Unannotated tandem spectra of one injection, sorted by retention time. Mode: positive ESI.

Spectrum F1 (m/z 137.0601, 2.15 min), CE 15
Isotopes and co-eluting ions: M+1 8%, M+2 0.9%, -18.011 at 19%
112.0506=25
114.9728=44
115.0543=41
120.0809=47
122.0344=20
137.0582=100

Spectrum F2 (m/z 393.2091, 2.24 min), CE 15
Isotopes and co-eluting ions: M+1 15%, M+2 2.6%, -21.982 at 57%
120.0823=1
216.0899=1
219.0634=1
393.2090=100

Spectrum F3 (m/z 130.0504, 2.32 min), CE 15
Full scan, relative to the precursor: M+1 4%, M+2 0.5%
101.0378=71
102.9582=57
105.0585=62
106.9352=63
106.9752=100
108.0793=80
115.8709=58
121.9814=63
126.9013=66
128.0631=60

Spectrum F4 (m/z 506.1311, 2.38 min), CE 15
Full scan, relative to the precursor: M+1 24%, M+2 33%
209.0474=5
261.0426=11
287.0581=86
288.0613=14
289.0554=29
313.0735=11
330.1004=100
331.1033=20
332.0976=38
506.1314=28

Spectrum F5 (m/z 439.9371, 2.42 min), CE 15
110.0703=36
120.0818=100
136.0754=43
184.9914=40
203.0829=36
218.0161=55
261.0413=36
263.0402=32
362.0820=57
370.2151=40

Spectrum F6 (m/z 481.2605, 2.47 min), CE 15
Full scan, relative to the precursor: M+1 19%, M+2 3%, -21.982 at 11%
481.2607=100

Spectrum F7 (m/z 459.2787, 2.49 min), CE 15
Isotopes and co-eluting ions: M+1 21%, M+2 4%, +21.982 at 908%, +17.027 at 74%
110.0713=57
120.0817=100
156.0803=17
285.1241=38
286.1386=23
287.1414=39
287.1482=31
331.2089=22
382.2584=18
442.1976=19

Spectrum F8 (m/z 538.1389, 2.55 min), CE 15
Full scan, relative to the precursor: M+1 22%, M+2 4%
129.1019=11
263.0557=10
317.0646=9
319.0622=38
360.1123=13
361.1163=37
362.1070=100
363.1117=20
365.1160=16
538.1372=24

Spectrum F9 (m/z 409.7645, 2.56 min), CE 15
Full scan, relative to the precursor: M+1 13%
111.0739=64
129.1003=52
130.0631=55
136.0765=59
184.0059=79
185.0713=61
215.0838=100
235.0902=82
369.2228=62
398.2857=97

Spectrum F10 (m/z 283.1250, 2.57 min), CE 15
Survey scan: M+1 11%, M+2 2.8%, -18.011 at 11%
105.0696=84
115.0541=73
130.0619=56
156.0918=66
170.0432=100
173.0815=56
241.0965=61
242.0820=91
266.1041=77
283.1235=69

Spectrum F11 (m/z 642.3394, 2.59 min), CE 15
110.0713=52
120.0816=32
129.1022=63
176.1191=19
185.0925=18
276.1692=20
436.2633=40
466.2439=31
636.9951=24
642.3391=100

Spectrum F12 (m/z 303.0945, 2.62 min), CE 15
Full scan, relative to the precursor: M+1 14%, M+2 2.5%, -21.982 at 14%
120.0439=5
153.0587=7
196.0397=18
198.0378=8
209.0476=42
251.0809=6
259.0641=10
287.0575=100
288.0599=16
289.0556=27

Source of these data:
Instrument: Waters SYNAPT G2-S
